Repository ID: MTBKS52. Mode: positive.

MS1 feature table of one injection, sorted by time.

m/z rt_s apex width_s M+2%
225.070 297 2.4e1 4 -
596.152 297 2.0e1 5 -
111.980 297 1.4e1 3 -
207.061 297 4.5e1 3 -
145.930 297 1.3e1 4 -
182.188 299 3.6e1 4 -
672.179 300 3.5e1 4 -
112.015 300 2.4e1 4 -
100.509 300 1.3e1 9 -
741.191 301 1.9e1 3 -
110.012 301 1.2e1 6 -
510.227 302 4.7e1 4 -
493.134 302 2.6e1 5 -
437.124 302 1.8e1 3 -
128.949 302 5.8e1 40 -
209.151 302 2.9e1 4 -
655.172 303 3.7e1 4 -
701.166 303 2.0e1 4 -
100.506 303 1.1e1 6 -
801.211 304 2.2e1 3 -
169.977 305 1.4e1 3 -
115.968 305 1.3e1 4 -
186.956 306 4.3e1 18 -
111.977 307 1.7e1 6 -
447.172 307 4.8e1 3 -
318.023 307 2.1e1 3 -
479.107 307 1.9e1 3 -
833.208 307 1.5e1 4 -
159.960 308 1.1e1 5 -
743.208 308 4.9e1 5 -
552.247 308 3.5e1 3 -
157.998 308 1.3e1 5 -
802.201 309 6.5e1 4 -
787.200 309 5.3e1 4 -
141.960 309 4.0e1 4 -
112.955 309 1.5e1 4 -
594.261 309 5.8e1 8 -
594.248 310 5.2e1 10 -
100.504 310 1.0e1 3 -
596.255 311 1.1e1 4 -
639.187 311 2.7e1 4 -
111.981 311 2.1e1 12 -
139.980 312 1.5e1 4 -
550.245 312 1.5e1 2 -
786.222 313 1.4e1 3 -
357.130 313 2.4e1 4 -
145.930 313 1.3e1 8 -
115.960 314 1.6e1 8 -
452.008 314 1.1e1 5 -
105.032 315 2.8e1 3 -
123.041 315 2.3e1 3 -
186.953 316 3.4e1 7 -
829.164 317 5.1e1 4 -
1530.278 318 4.2e1 3 -
141.956 318 3.3e1 9 -
541.122 318 1.0e1 4 -
771.214 319 3.5e1 5 -
525.116 319 3.3e1 3 -
757.175 319 4.9e1 3 -
625.166 320 1.2e1 4 -
133.101 321 4.9e1 4 -
351.066 321 2.9e1 3 -
209.150 321 2.3e1 3 -
171.984 321 1.2e1 5 -
424.118 322 2.6e1 3 -
185.114 324 2.3e1 2 -
520.237 324 3.0e1 6 -
110.016 324 1.9e1 4 -
112.955 325 1.6e1 16 -
114.969 325 1.2e1 3 -
113.962 325 5.9e1 35 -
111.985 325 1.6e1 5 -
100.507 325 1.4e1 19 -
186.954 326 3.9e1 12 -
159.963 326 1.1e1 4 -
659.180 327 6.0e1 6 -
141.961 327 3.0e1 3 -
261.071 327 1.8e1 3 -
159.968 328 1.2e1 5 -
847.221 329 1.5e1 3 -
115.959 329 1.7e1 8 -
241.879 329 1.1e1 4 -
130.961 330 5.2e1 5 -
158.000 330 1.7e1 5 -
145.930 330 1.7e1 5 -
158.004 330 1.6e1 6 -
853.202 331 1.1e1 3 -
331.080 331 5.3e1 4 -
671.178 332 4.4e1 4 -
964.266 332 1.2e1 3 -
711.179 332 5.5e1 5 -
671.188 332 4.6e1 4 -
771.207 332 3.7e1 6 -
516.139 332 3.3e1 4 -
491.109 333 3.1e1 4 -
139.983 333 1.6e1 4 -
141.956 333 3.8e1 12 -
110.018 334 1.5e1 14 -
112.951 334 1.4e1 5 -
171.990 334 1.2e1 5 -
715.169 335 2.2e1 4 -
597.141 335 1.3e1 4 -
793.197 335 1.5e1 4 -
112.016 336 2.3e1 4 -
111.513 336 1.2e1 4 -
128.952 336 5.2e1 11 -
156.962 336 1.4e1 3 -
143.960 337 1.2e1 6 -
599.298 339 6.0e1 3 -
145.929 339 1.9e1 8 -
997.285 339 1.2e1 5 -
771.230 340 4.8e1 3 -
519.234 340 1.5e1 6 -
803.229 340 5.4e1 4 -
158.004 340 1.7e1 4 -
186.954 341 4.7e1 8 -
769.188 341 1.9e1 5 -
159.962 341 1.5e1 7 -
429.110 341 1.4e1 4 -
567.166 341 6.2e1 3 -
115.959 342 1.5e1 5 -
114.967 343 1.3e1 4 -
711.168 343 4.2e1 4 -
692.209 343 2.4e1 4 -
403.147 343 1.0e1 5 -
773.241 344 3.5e1 5 -
229.140 345 1.2e1 4 -
186.953 346 4.0e1 6 -
214.145 347 1.6e1 2 -
331.074 347 5.0e1 4 -
128.950 348 6.2e1 4 -
111.981 348 2.1e1 13 -
110.017 348 2.0e1 17 -
666.197 348 3.0e1 3 -
156.967 348 1.3e1 9 -
141.958 349 3.3e1 5 -
115.962 351 2.0e1 17 -
210.022 352 2.1e1 3 -
154.982 352 1.7e1 4 -
139.985 352 1.1e1 7 -
113.961 352 6.7e1 4 -
165.018 352 2.0e1 2 -
158.002 353 1.5e1 6 -
141.958 353 5.1e1 3 -
128.950 354 6.1e1 5 -
233.978 354 2.5e1 5 -
165.973 354 1.0e1 3 -
139.037 354 4.8e1 4 -
121.026 354 3.6e1 4 -
237.952 355 4.1e1 5 -
100.508 355 1.8e1 7 -
114.968 355 1.3e1 10 -
689.195 356 2.7e1 6 -
367.086 357 2.0e1 4 -
745.181 358 3.5e1 3 -
687.179 358 2.3e1 4 -
111.981 362 2.0e1 3 -
145.929 362 1.8e1 14 -
631.158 362 3.2e1 4 -
115.964 363 2.1e1 8 -
186.955 364 5.8e1 21 -
353.083 364 2.7e1 6 -
110.014 365 1.7e1 9 -
112.956 366 1.9e1 7 -
182.962 366 1.1e1 6 -
159.960 366 1.1e1 5 -
157.996 367 1.5e1 2 -
689.206 367 5.8e1 5 -
111.981 367 2.0e1 6 -
114.969 367 1.5e1 10 -
156.966 367 1.3e1 4 -
689.193 368 6.7e1 7 -
110.018 368 1.8e1 3 -
112.014 369 3.7e1 4 -
141.958 370 4.3e1 9 -
169.978 370 1.8e1 10 -
115.960 370 2.1e1 4 -
128.950 372 6.5e1 37 -
110.015 372 2.1e1 8 -
801.201 374 1.9e1 4 -
557.159 374 3.1e1 5 -
801.224 374 1.4e1 6 -
112.013 375 3.0e1 5 -
111.985 375 2.0e1 8 -
139.989 375 1.5e1 3 -
115.072 375 1.1e1 6 -
112.958 375 1.6e1 7 -
186.952 376 5.3e1 6 -
145.927 377 1.7e1 8 -
690.202 377 1.6e1 4 -
431.133 378 5.1e1 3 -
161.131 379 2.9e1 4 -
141.958 380 4.5e1 15 -
114.969 380 1.8e1 6 -
115.964 380 1.7e1 4 -
413.140 380 1.3e1 5 -
112.954 380 1.3e1 5 -
139.981 381 1.4e1 3 -
344.209 381 1.1e1 2 -
130.965 382 6.6e1 123 -
670.178 382 1.3e1 3 -
159.964 383 1.8e1 4 -
111.520 383 1.3e1 5 -
143.961 384 1.3e1 5 -
775.213 384 1.6e1 4 -
677.251 384 1.1e1 3 -
873.170 385 6.6e1 4 -
810.278 385 2.7e1 4 -
879.140 385 1.3e1 4 -
547.284 385 3.8e1 3 -
177.053 385 1.9e1 6 -
115.964 386 2.7e1 5 -
149.132 386 1.0e1 4 -
114.969 387 1.3e1 5 -
111.981 388 2.3e1 12 -
100.506 388 1.6e1 11 -
420.091 388 1.5e1 4 -
156.965 388 1.3e1 5 -
729.205 388 3.6e1 3 -
171.987 388 1.6e1 6 -
112.954 388 1.5e1 6 -
159.963 389 1.8e1 3 -
895.244 389 1.2e1 4 -
141.958 389 5.0e1 13 -
158.008 389 1.6e1 7 -
405.119 390 1.8e1 5 -
169.975 392 1.7e1 17 -
115.962 392 1.7e1 4 -
139.988 392 1.4e1 6 -
114.968 394 1.3e1 4 -
111.980 396 2.5e1 6 -
729.355 397 1.1e1 3 -
549.298 397 4.5e1 5 -
117.939 397 1.9e1 3 -
241.885 397 1.7e1 7 -
769.366 398 1.8e1 5 -
550.294 398 1.7e1 4 -
112.955 401 1.7e1 6 -
157.998 401 1.8e1 3 -
143.958 401 1.5e1 5 -
171.995 403 1.1e1 8 -
130.967 404 5.7e1 5 -
141.960 404 4.1e1 6 -
145.924 404 1.9e1 4 -
158.001 405 1.5e1 7 -
186.956 405 5.4e1 9 -
111.984 406 3.3e1 6 -
110.018 406 2.1e1 11 -
154.988 407 1.8e1 9 -
114.971 407 1.7e1 4 -
147.962 407 1.1e1 4 -
112.015 408 3.6e1 37 -
111.519 408 1.4e1 8 -
139.988 408 1.6e1 10 -
111.514 409 1.4e1 4 -
169.974 409 2.0e1 13 -
110.018 410 2.1e1 4 -
241.889 410 1.4e1 5 -
157.999 414 1.5e1 6 -
142.966 414 1.3e1 5 -
100.507 414 2.1e1 8 -
111.983 415 2.8e1 8 -
110.014 415 2.0e1 8 -
303.886 415 1.3e1 7 -
112.951 416 1.4e1 5 -
186.958 417 4.9e1 6 -
415.157 417 3.1e1 5 -
241.882 417 2.2e1 4 -
141.959 417 5.1e1 10 -
410.189 417 1.8e1 4 -
154.990 418 1.6e1 8 -
186.954 420 5.6e1 46 -
143.954 420 1.6e1 5 -
156.962 420 1.4e1 4 -
113.011 420 1.0e1 6 -
159.962 421 1.8e1 8 -
241.878 421 1.2e1 5 -
110.019 421 2.0e1 7 -
115.964 422 2.6e1 7 -
171.988 422 2.0e1 5 -
497.139 422 3.5e1 5 -
139.983 423 1.5e1 5 -
601.304 423 1.5e1 6 -
112.957 423 1.2e1 8 -
141.957 424 5.0e1 23 -
158.000 425 1.5e1 5 -
549.131 427 2.1e1 3 -
114.968 427 1.2e1 8 -
110.016 428 2.1e1 8 -
169.975 428 1.2e1 8 -
112.012 428 3.5e1 4 -
139.986 429 1.6e1 5 -
365.134 429 5.3e1 6 -
360.268 429 4.3e1 4 -
307.084 429 3.5e1 3 -
135.113 429 1.9e1 5 -
167.150 429 1.1e1 5 -
294.215 430 6.1e1 6 -
385.152 430 5.3e1 4 -
149.132 430 4.5e1 6 -
679.433 430 3.0e1 5 -
257.181 430 2.5e1 3 -
267.061 430 2.4e1 5 -
353.233 430 1.4e1 3 -
241.877 430 1.3e1 5 -
383.152 431 6.4e1 4 -
557.157 432 2.8e1 3 -
110.013 432 1.8e1 5 -
497.136 432 3.6e1 6 -
112.955 432 1.3e1 4 -
297.215 433 2.7e1 5 -
598.319 433 2.2e1 4 -
115.962 434 2.3e1 5 -
114.969 434 1.5e1 7 -
110.017 435 2.2e1 8 -
139.986 435 2.1e1 9 -
186.958 436 5.9e1 10 -
111.982 436 2.7e1 12 -
117.935 436 1.0e1 5 -
186.953 437 5.7e1 8 -
157.998 438 1.8e1 6 -
528.146 438 5.9e1 4 -
549.118 438 1.1e1 3 -
110.016 442 2.3e1 18 -
396.221 444 2.4e1 4 -
401.173 444 3.9e1 4 -
111.978 445 2.8e1 6 -
156.967 445 1.5e1 5 -
112.015 446 3.7e1 18 -
141.958 446 5.3e1 12 -
100.506 446 2.1e1 17 -
111.517 446 1.3e1 9 -
115.961 448 2.3e1 4 -
186.957 448 6.3e1 19 -
139.985 449 1.7e1 10 -
143.954 450 1.5e1 4 -
323.077 451 6.2e1 5 -
147.115 451 5.6e1 4 -
123.114 451 1.2e1 5 -
112.015 452 3.8e1 8 -
158.005 452 1.4e1 8 -
159.963 452 1.3e1 6 -
100.508 453 2.2e1 3 -
115.965 453 2.2e1 6 -
111.519 453 1.0e1 6 -
182.973 453 1.5e1 5 -
612.286 454 4.1e1 3 -
211.126 454 1.6e1 7 -
718.413 455 2.0e1 2 -
851.549 455 1.5e1 3 -
171.099 455 1.4e1 3 -
388.156 455 1.3e1 3 -
149.130 455 6.5e1 6 -
387.164 455 5.8e1 5 -
213.143 455 3.7e1 2 -
389.164 455 3.2e1 6 -
159.116 455 3.2e1 5 -
145.927 455 1.9e1 10 -
112.955 455 1.8e1 6 -
882.480 455 1.6e1 3 -
521.302 456 2.4e1 6 -
426.173 456 1.5e1 6 -
259.201 456 1.1e1 3 -
151.110 456 1.1e1 5 -
362.287 457 3.9e1 5 -
257.222 457 2.5e1 3 -
115.961 457 1.8e1 7 -
167.142 457 1.3e1 3 -
141.961 458 3.9e1 5 -
593.256 458 1.7e1 5 -
158.001 458 1.6e1 4 -
112.012 458 3.2e1 5 -
100.506 458 2.3e1 12 -
184.986 459 1.5e1 4 -
309.165 459 3.4e1 4 -
296.230 459 2.2e1 2 -
767.375 460 1.3e1 3 -
496.206 460 2.0e1 5 -
718.380 460 1.3e1 4 -
113.094 461 1.3e1 2 -
107.085 461 1.2e1 4 -
137.130 461 4.5e1 5 -
453.268 461 4.5e1 3 -
227.124 461 4.4e1 4 -
504.209 461 3.7e1 5 -
105.069 461 2.4e1 5 -
139.989 461 1.9e1 4 -
581.138 461 1.0e1 3 -
487.230 462 4.9e1 4 -
135.116 462 4.5e1 4 -
268.073 462 4.4e1 7 -
480.220 462 3.8e1 4 -
133.097 462 3.7e1 7 -
750.304 462 3.3e1 5 -
121.098 462 2.4e1 7 -
123.083 462 1.2e1 6 -
740.359 462 1.2e1 4 -
762.296 462 1.1e1 2 -
135.114 462 2.8e1 8 -
119.083 463 4.1e1 4 -
